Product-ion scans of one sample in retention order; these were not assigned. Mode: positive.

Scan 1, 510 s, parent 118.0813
118.0874 / 999, 118.1200 / 148, 117.1602 / 35

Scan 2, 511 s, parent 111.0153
98.0067 / 999, 100.0056 / 617

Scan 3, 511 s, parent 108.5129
108.0861 / 999

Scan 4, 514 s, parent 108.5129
108.0774 / 999

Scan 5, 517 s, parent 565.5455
282.2791 / 999, 310.3109 / 894, 309.3250 / 501, 283.2859 / 429, 281.2912 / 386, 327.3415 / 240, 328.3392 / 240, 311.3114 / 234, 380.7449 / 134, 268.8181 / 124, 245.1493 / 120, 284.2886 / 114, 347.1765 / 114, 329.3443 / 110, 203.0757 / 106, 299.2966 / 106, 371.1569 / 105, 377.2211 / 98, 177.1658 / 95, 115.1102 / 87, 340.8007 / 85, 173.1496 / 84, 163.9871 / 83, 309.2800 / 79, 110.0699 / 78, 139.0452 / 74, 562.5044 / 74, 563.7630 / 74

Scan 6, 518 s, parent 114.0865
114.0876 / 999, 81.2719 / 55

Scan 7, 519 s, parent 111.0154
110.0704 / 999, 111.0914 / 459, 111.0664 / 256

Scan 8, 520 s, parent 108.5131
98.0145 / 999, 98.9627 / 543

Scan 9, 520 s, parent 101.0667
101.0701 / 999, 90.5662 / 30

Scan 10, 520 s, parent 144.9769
121.9681 / 999, 123.9643 / 302, 109.9280 / 164

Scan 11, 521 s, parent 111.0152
97.0049 / 999

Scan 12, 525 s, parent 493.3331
327.2539 / 999, 349.2477 / 262, 190.9006 / 218, 328.2504 / 197, 211.1664 / 170, 491.3065 / 144, 376.8073 / 133, 405.3517 / 133, 123.1109 / 105, 413.2625 / 90, 487.6994 / 59, 443.3961 / 42

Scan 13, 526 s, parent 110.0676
110.0700 / 999, 109.0736 / 243, 110.0921 / 184

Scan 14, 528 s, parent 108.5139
91.0527 / 999, 83.3125 / 146

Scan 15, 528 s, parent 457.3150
455.3097 / 999, 221.0383 / 889, 455.2570 / 801, 335.2947 / 790, 419.9701 / 779, 242.8466 / 768, 413.8242 / 713, 361.9904 / 692, 288.9597 / 681, 455.3504 / 472, 331.2056 / 263

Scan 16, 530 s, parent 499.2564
496.6607 / 999, 491.3073 / 727, 286.8086 / 693, 162.9048 / 679, 497.3704 / 646, 491.9871 / 564, 395.2779 / 544, 284.8118 / 496, 439.3185 / 401, 478.3025 / 258, 118.9920 / 129, 249.0793 / 129, 490.7691 / 129, 289.8352 / 109

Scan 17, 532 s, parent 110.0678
110.0697 / 999, 109.0825 / 232, 110.0942 / 206, 110.1121 / 206

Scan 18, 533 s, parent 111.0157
108.5169 / 999

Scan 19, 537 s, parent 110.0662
108.5156 / 999, 100.5085 / 492, 97.0117 / 440, 106.5613 / 91

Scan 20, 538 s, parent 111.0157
110.0696 / 999, 111.0907 / 880, 111.0593 / 321, 110.0198 / 188, 111.1260 / 42

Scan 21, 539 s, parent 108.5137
99.5125 / 999, 105.9226 / 137

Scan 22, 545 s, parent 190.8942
112.0947 / 999, 166.9495 / 986, 167.9398 / 876, 165.1123 / 752, 151.0926 / 703

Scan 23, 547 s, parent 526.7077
190.8996 / 999, 285.0075 / 254, 173.1421 / 210, 425.3255 / 208, 191.9003 / 199, 283.2265 / 160, 192.9028 / 153, 283.1843 / 141, 513.2261 / 113, 208.9142 / 107, 289.9682 / 107, 352.3086 / 105, 487.3148 / 99, 319.8358 / 38, 355.6607 / 38

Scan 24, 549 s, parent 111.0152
100.1025 / 999

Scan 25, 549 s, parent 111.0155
89.0011 / 999

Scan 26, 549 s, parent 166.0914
124.0880 / 999, 150.1004 / 405, 149.0606 / 274, 125.0666 / 270, 121.0483 / 231, 121.0986 / 69, 161.9779 / 53

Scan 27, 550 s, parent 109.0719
109.0741 / 999, 109.0974 / 314

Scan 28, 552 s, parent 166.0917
124.0879 / 999, 150.0652 / 441, 125.0797 / 387

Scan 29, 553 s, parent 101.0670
101.0705 / 999, 90.1483 / 30

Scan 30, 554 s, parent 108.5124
108.0414 / 999

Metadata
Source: Homo sapiens
Instrument: maXis
Study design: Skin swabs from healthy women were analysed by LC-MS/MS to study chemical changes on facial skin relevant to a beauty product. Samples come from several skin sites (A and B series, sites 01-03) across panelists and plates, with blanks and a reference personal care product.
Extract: ethanol-water 1:1
Clinical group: healthy
Method: C18 reverse phase, ESI positive, maXis
Material: facial skin swab
Study: Shiseido skin samples
